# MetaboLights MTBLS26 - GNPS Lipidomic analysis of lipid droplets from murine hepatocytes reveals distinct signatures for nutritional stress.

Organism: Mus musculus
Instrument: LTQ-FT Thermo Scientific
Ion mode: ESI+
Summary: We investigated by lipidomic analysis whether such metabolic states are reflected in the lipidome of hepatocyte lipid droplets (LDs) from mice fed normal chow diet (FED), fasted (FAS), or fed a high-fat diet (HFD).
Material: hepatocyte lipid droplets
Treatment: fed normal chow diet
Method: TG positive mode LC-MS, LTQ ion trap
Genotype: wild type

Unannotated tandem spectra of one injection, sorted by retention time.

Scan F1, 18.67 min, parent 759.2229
++ (4-15%): m/z 265.0979, 298.6762, 342.0591, 354.9901, 415.0198, 622.8005, 741.4733
+++ (15-50%): m/z 340.9744, 429.0076, 429.9716, 502.9860, 503.9790
++++ (50-100%): m/z 280.9897, 282.0205

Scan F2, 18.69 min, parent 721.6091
++ (4-15%): m/z 423.4065, 526.3202, 553.2728, 585.0909, 703.8666
+++ (15-50%): m/z 570.8599, 585.8786, 675.7685
++++ (50-100%): m/z 652.8879, 653.6862

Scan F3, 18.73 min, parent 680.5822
+ (0-4%): m/z 465.4889, 544.8225, 611.8406, 663.5471
++ (4-15%): m/z 263.2086, 437.3972, 612.7983
+++ (15-50%): m/z 491.4527
++++ (50-100%): m/z 383.2215, 463.2850, 519.3662

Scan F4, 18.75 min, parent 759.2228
++ (4-15%): m/z 265.1441, 298.9212, 342.0163, 355.0755, 597.3848, 622.7284, 741.5411
+++ (15-50%): m/z 340.9417, 428.9789, 429.9546, 502.9191, 503.8755
++++ (50-100%): m/z 280.9985, 282.0742

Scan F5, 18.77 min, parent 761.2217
++ (4-15%): m/z 341.0297, 429.0656, 430.0581
+++ (15-50%): m/z 284.0107, 430.9714, 432.0536, 503.7100, 504.8900, 505.9365, 692.6499, 743.5029
++++ (50-100%): m/z 281.0018, 282.0815, 283.0135

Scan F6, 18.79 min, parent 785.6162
+ (0-4%): m/z 270.1818, 525.8182, 642.8182
++ (4-15%): m/z 434.9523, 464.4546, 529.2289, 556.8214, 580.6364, 617.6790, 624.2728, 647.7273
+++ (15-50%): m/z 550.6253, 648.8107
++++ (50-100%): m/z 716.6080

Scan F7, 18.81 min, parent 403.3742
+ (0-4%): m/z 131.0486, 216.8587, 253.2317, 328.9599, 360.2153
++ (4-15%): m/z 190.1343, 284.1744, 344.9192, 384.7211, 385.2533
+++ (15-50%): m/z 267.0382, 276.9479, 318.1071
++++ (50-100%): m/z 334.7389

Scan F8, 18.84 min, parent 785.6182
++ (4-15%): m/z 284.2253, 438.5055, 445.4948, 543.7828, 582.6873
+++ (15-50%): m/z 656.4529, 658.8190, 738.9122, 739.8619, 767.5447, 768.2682, 768.8620
++++ (50-100%): m/z 648.7054, 716.7343

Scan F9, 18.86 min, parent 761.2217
++ (4-15%): m/z 743.7184
+++ (15-50%): m/z 284.0125, 342.1026, 343.0750, 430.1335, 431.0530, 431.9686, 503.9882, 504.9716, 624.7641
++++ (50-100%): m/z 281.1049, 282.0259, 282.9642, 505.9575

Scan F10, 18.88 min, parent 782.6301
++ (4-15%): m/z 201.1126, 285.2403, 293.2773, 311.2922, 485.2088, 487.4179, 747.7249
+++ (15-50%): m/z 267.2855, 461.3629, 511.4367, 621.3850
++++ (50-100%): m/z 437.3868, 463.3725, 765.4987

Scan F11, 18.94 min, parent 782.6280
+ (0-4%): m/z 547.3513
++ (4-15%): m/z 201.2110, 267.1922, 285.2891, 293.3022, 311.2156, 487.4796, 747.6761
+++ (15-50%): m/z 461.2546, 463.3052, 511.5093, 621.5356, 765.5015
++++ (50-100%): m/z 437.2803

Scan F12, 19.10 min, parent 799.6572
++ (4-15%): m/z 528.9511, 543.4085, 596.0471, 711.3214, 713.4546, 723.5455, 727.6842, 752.8676, 764.1244
+++ (15-50%): m/z 562.2293, 765.1606
++++ (50-100%): m/z 662.5886, 730.8085, 731.6924

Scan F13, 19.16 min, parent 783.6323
++ (4-15%): m/z 311.2623, 312.3527, 440.3933, 462.6883, 511.3650, 512.4230, 527.3993, 645.9269, 714.7589
+++ (15-50%): m/z 293.1754, 622.4793, 766.5705
++++ (50-100%): m/z 437.2858, 438.3765

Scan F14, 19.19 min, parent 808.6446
+ (0-4%): m/z 201.2253, 309.1554, 739.7909, 740.6586
++ (4-15%): m/z 269.3107, 293.3472, 311.2097, 465.4416, 487.3362, 773.7517
+++ (15-50%): m/z 511.4406, 647.4517, 791.4930
++++ (50-100%): m/z 463.2770

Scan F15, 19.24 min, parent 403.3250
++ (4-15%): m/z 216.8110, 265.7469, 320.8506, 323.3215, 343.0030, 344.9290, 356.8595, 385.3290, 386.2286
+++ (15-50%): m/z 190.0253, 266.9940, 276.9124, 284.3176
++++ (50-100%): m/z 334.9154

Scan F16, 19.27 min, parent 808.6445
+ (0-4%): m/z 263.2521, 287.2457, 489.4848, 739.8594, 773.6449
++ (4-15%): m/z 201.1837, 293.2385, 311.2733, 465.3844, 511.2910
+++ (15-50%): m/z 487.2916, 647.5289, 791.4748
++++ (50-100%): m/z 463.2989

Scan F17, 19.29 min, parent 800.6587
++ (4-15%): m/z 582.5009, 595.5899, 627.2202, 692.6364, 731.3593, 731.8657, 754.3636
+++ (15-50%): m/z 663.6050, 664.6509, 783.3764
++++ (50-100%): m/z 732.8114

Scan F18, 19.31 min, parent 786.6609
+++ (15-50%): m/z 429.1171, 464.5013, 465.5098, 624.5754, 655.7835, 703.6259, 718.6780, 741.8648, 751.5614, 768.6441
++++ (50-100%): m/z 649.8067, 650.5809, 717.9286, 769.5078

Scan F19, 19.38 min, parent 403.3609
+ (0-4%): m/z 236.2272, 265.8433, 287.0369, 328.6872
++ (4-15%): m/z 190.0473, 274.8277, 285.9580, 320.7388, 342.9991, 358.7325, 386.2857
+++ (15-50%): m/z 266.9497, 276.9138
++++ (50-100%): m/z 334.9421

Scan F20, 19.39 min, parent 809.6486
++ (4-15%): m/z 293.2694, 310.2745, 311.1677, 312.3231, 487.3695, 553.4349, 672.8616, 740.6882, 741.4933
+++ (15-50%): m/z 488.4536, 648.4603, 792.5992
++++ (50-100%): m/z 463.2914, 464.2928

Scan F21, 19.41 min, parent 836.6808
++ (4-15%): m/z 490.0909, 512.1326, 513.5897, 553.3185, 563.5455, 619.6859, 651.4546, 687.0000, 767.3636
+++ (15-50%): m/z 535.1385, 710.8151, 768.1443, 819.3754
++++ (50-100%): m/z 700.5833

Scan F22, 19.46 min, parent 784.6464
+ (0-4%): m/z 203.2422, 285.3069, 437.4504, 465.3244, 647.7147
++ (4-15%): m/z 201.2040, 287.3005, 439.2320, 487.3788, 549.4080, 749.5419
+++ (15-50%): m/z 623.3815
++++ (50-100%): m/z 463.3706, 767.4852

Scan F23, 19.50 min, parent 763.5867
+ (0-4%): m/z 311.2435, 601.5031
++ (4-15%): m/z 437.3627, 461.3153, 507.3824, 597.5027, 626.8571
+++ (15-50%): m/z 459.3562, 483.4027, 485.2497, 694.7040
++++ (50-100%): m/z 509.3889, 619.3370

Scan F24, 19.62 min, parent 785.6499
++ (4-15%): m/z 269.1337, 287.2690, 288.2173, 440.3639, 487.3326, 750.5003, 767.5076
+++ (15-50%): m/z 439.3661, 488.3472, 623.4486, 624.3999
++++ (50-100%): m/z 463.3083, 464.2981, 768.4615

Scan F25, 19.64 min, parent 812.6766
++ (4-15%): m/z 338.3159, 497.4932, 515.4995, 727.2375, 750.4909
+++ (15-50%): m/z 463.6509, 464.3449, 465.3639, 676.6542, 766.9857, 772.4937
++++ (50-100%): m/z 675.7297, 744.7192, 795.6697

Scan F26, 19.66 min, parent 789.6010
+ (0-4%): m/z 337.0625, 487.4662, 511.3397, 720.7681
++ (4-15%): m/z 327.2462, 351.0752, 461.3743, 463.4341, 623.4942, 652.7989
+++ (15-50%): m/z 533.2886
++++ (50-100%): m/z 485.2894, 509.3929, 645.4032

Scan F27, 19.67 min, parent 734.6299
+ (0-4%): m/z 263.2676, 439.3340, 461.2624, 465.2845, 716.8153
++ (4-15%): m/z 699.5518
+++ (15-50%): m/z 437.2638, 717.4875
++++ (50-100%): m/z 463.2852, 573.3998

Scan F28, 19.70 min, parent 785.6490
++ (4-15%): m/z 466.4945, 487.3094, 488.3591
+++ (15-50%): m/z 269.2216, 287.2145, 440.3975, 623.5329, 624.4260, 750.5743, 767.5005
++++ (50-100%): m/z 439.3174, 463.2570, 464.2195, 768.5226

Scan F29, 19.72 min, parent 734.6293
+ (0-4%): m/z 435.3715
++ (4-15%): m/z 461.3073, 465.3277, 572.9113, 699.5794
+++ (15-50%): m/z 437.2671
++++ (50-100%): m/z 463.3304, 573.4245, 717.4858

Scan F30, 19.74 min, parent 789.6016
+ (0-4%): m/z 337.3069, 487.4566, 535.4608, 720.9442
++ (4-15%): m/z 351.1385, 439.3251, 461.2926, 463.3932, 623.3387, 652.7167
+++ (15-50%): m/z 509.2591, 533.2666
++++ (50-100%): m/z 485.2871, 645.3940

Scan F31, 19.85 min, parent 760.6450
+ (0-4%): m/z 461.3615, 505.0159
++ (4-15%): m/z 281.0211, 465.3316, 725.5033
+++ (15-50%): m/z 463.3001
++++ (50-100%): m/z 599.4297, 743.5029

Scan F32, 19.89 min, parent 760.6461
+ (0-4%): m/z 281.1705
++ (4-15%): m/z 461.2451, 465.3377, 725.4615
+++ (15-50%): m/z 463.3026
++++ (50-100%): m/z 599.4059, 743.5129

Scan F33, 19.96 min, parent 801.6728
++ (4-15%): m/z 397.3636, 557.9091, 650.1357, 675.7769, 713.5455, 734.0000, 743.4954, 755.7704, 782.7273
+++ (15-50%): m/z 515.0092, 783.4109
++++ (50-100%): m/z 664.7040, 732.7834

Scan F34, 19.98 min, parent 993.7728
+ (0-4%): m/z 338.2960, 346.2222, 976.1390
++ (4-15%): m/z 267.2942, 293.2442, 364.2641
+++ (15-50%): m/z 390.2227, 648.4031, 976.7585
++++ (50-100%): m/z 674.4145

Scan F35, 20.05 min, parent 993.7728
+ (0-4%): m/z 293.2500, 311.2070, 673.6004, 958.5800
++ (4-15%): m/z 267.2277, 364.2572
+++ (15-50%): m/z 390.2597, 648.5385, 976.6355
++++ (50-100%): m/z 674.3818

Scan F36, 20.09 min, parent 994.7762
++ (4-15%): m/z 267.2240, 268.2496, 293.2884, 311.2281, 364.2956, 365.3024, 391.3199, 959.7611
+++ (15-50%): m/z 390.1874, 648.4031, 649.3859
++++ (50-100%): m/z 674.4526, 675.4346, 977.7482

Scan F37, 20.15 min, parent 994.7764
+ (0-4%): m/z 269.2224, 285.2482
++ (4-15%): m/z 267.2862, 364.2048, 365.3160, 391.3545, 677.4088, 976.5746
+++ (15-50%): m/z 390.2355, 648.3997, 649.4289
++++ (50-100%): m/z 674.4550, 675.3959, 977.6483

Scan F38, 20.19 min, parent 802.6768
+ (0-4%): m/z 539.7273, 675.8182
++ (4-15%): m/z 337.3152, 630.7756, 665.4177, 733.3127, 759.1440
+++ (15-50%): m/z 733.9180, 756.7234, 768.8041
++++ (50-100%): m/z 734.5814

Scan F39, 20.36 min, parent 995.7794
++ (4-15%): m/z 267.2326, 364.3558, 365.2454, 366.3225, 390.3798, 391.2850, 392.1765, 960.8373
+++ (15-50%): m/z 649.4695, 650.4798, 674.5543
++++ (50-100%): m/z 675.4321, 676.4804, 978.7303

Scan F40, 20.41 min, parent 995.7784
++ (4-15%): m/z 267.3324, 269.2164, 364.3190, 366.2522, 390.4648, 648.5469, 678.5425
+++ (15-50%): m/z 391.3978, 649.5256, 650.5153, 674.4188
++++ (50-100%): m/z 675.4086, 676.5441, 978.6002

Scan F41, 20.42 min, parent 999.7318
+++ (15-50%): m/z 670.4454, 671.4151
++++ (50-100%): m/z 696.4775, 697.4504

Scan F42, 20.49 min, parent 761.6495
++ (4-15%): m/z 203.2203, 269.1877, 288.3015, 313.2431, 488.2831, 600.4265, 743.8672
+++ (15-50%): m/z 287.1974, 440.2845, 487.2678, 599.4307, 743.3581, 744.5439
++++ (50-100%): m/z 439.3096

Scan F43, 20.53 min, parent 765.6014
+ (0-4%): m/z 201.1670, 487.3169, 621.9249
++ (4-15%): m/z 313.2309, 327.1372, 439.3413, 599.4170
+++ (15-50%): m/z 461.2972
++++ (50-100%): m/z 509.2743, 621.3908

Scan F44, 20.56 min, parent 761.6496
+ (0-4%): m/z 201.0747
++ (4-15%): m/z 203.1320, 269.1924, 288.1748, 313.1982, 488.3070, 600.4308
+++ (15-50%): m/z 287.1813, 440.3092, 487.3294, 599.4137, 743.3658, 744.3687
++++ (50-100%): m/z 439.2908

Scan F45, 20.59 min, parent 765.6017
+ (0-4%): m/z 201.0843, 487.3875, 508.7534
++ (4-15%): m/z 313.3086, 327.2453, 439.3095, 599.4468
+++ (15-50%): m/z 461.2536
++++ (50-100%): m/z 509.2894, 621.3945

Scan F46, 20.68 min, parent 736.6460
+ (0-4%): m/z 245.2642
++ (4-15%): m/z 263.1997, 437.2948, 465.3217, 719.3643
++++ (50-100%): m/z 439.2875, 463.2676, 575.4467

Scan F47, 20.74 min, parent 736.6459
+ (0-4%): m/z 462.7479, 701.6073
++ (4-15%): m/z 263.1583, 437.2975, 465.2935, 719.3725
++++ (50-100%): m/z 439.3155, 463.3255, 575.3983

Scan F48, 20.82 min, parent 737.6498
+ (0-4%): m/z 264.2054
++ (4-15%): m/z 263.2343, 437.2703, 438.3471, 465.3143, 466.2859, 719.3373, 720.3666
+++ (15-50%): m/z 440.3143
++++ (50-100%): m/z 439.3285, 463.3027, 464.3185, 575.4601, 576.4570

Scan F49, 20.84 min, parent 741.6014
++ (4-15%): m/z 439.3832, 459.2519, 487.2627
+++ (15-50%): m/z 461.2848, 463.2772, 575.3796
++++ (50-100%): m/z 485.2635, 597.4058

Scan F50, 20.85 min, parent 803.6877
+++ (15-50%): m/z 439.4356, 463.4623, 475.5169, 532.3110, 533.3483, 575.5324, 645.3581, 652.6611, 667.7299, 742.4382
++++ (50-100%): m/z 666.7104, 734.5523, 735.0615, 785.3450

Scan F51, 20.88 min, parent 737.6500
+ (0-4%): m/z 245.1637, 264.1704
++ (4-15%): m/z 263.1860, 437.3025, 465.3432, 466.3081, 719.4409, 720.4979
++++ (50-100%): m/z 439.3066, 440.3220, 463.3398, 464.3162, 575.4428, 576.4357

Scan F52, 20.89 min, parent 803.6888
++ (4-15%): m/z 519.8632, 628.7726, 633.7734, 696.8573, 720.8705, 756.7751
+++ (15-50%): m/z 453.3780, 463.2699, 575.4584, 742.7198, 759.3706, 785.5508
++++ (50-100%): m/z 666.6363, 734.6488

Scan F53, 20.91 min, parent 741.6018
+ (0-4%): m/z 459.3279, 484.7597
++ (4-15%): m/z 439.2878, 487.2830
+++ (15-50%): m/z 461.2936, 463.2693, 575.3948
++++ (50-100%): m/z 485.2930, 597.3906

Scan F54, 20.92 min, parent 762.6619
+ (0-4%): m/z 439.2661, 440.3471, 489.3405, 491.4307, 573.5554
++ (4-15%): m/z 727.4962
++++ (50-100%): m/z 463.3217, 465.3194, 601.4943, 745.5089

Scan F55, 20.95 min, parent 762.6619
+ (0-4%): m/z 439.2893, 491.4044, 573.5397
++ (4-15%): m/z 489.3187, 601.9406, 727.6247
++++ (50-100%): m/z 463.2751, 465.2847, 601.4118, 745.4713

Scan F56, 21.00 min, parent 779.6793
+++ (15-50%): m/z 280.9803, 454.5045, 475.5305, 507.9858, 523.4023, 613.4574, 642.8204, 643.7405, 652.5421, 711.5937
++++ (50-100%): m/z 509.3965, 621.2850, 635.5740, 710.8338

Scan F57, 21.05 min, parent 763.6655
+ (0-4%): m/z 263.1667, 490.3762, 728.5336
++ (4-15%): m/z 439.3364, 489.3526, 727.5478
+++ (15-50%): m/z 464.3613, 465.3659, 466.3587, 602.4991, 746.5135
++++ (50-100%): m/z 463.2973, 601.4533, 745.5206

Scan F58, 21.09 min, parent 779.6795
++ (4-15%): m/z 453.6884, 649.3202, 691.4978, 752.4951
+++ (15-50%): m/z 327.1409, 475.5082, 485.3541, 523.3436, 621.5524, 642.9512, 643.9140
++++ (50-100%): m/z 509.5189, 635.4619, 710.8532

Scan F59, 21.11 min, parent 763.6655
+ (0-4%): m/z 289.1690, 490.3413
++ (4-15%): m/z 439.2974, 464.3229, 466.3439, 489.3123, 727.5096, 728.5337
+++ (15-50%): m/z 465.3381, 602.4558, 745.4528, 746.3469
++++ (50-100%): m/z 463.2962, 601.4596

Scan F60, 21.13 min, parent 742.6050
+ (0-4%): m/z 440.2967
++ (4-15%): m/z 439.3275, 459.3127, 462.3109, 464.4518, 487.3336, 576.5556
+++ (15-50%): m/z 461.2799, 463.3651, 486.2751, 575.4650
++++ (50-100%): m/z 485.2846, 597.4152, 598.3723
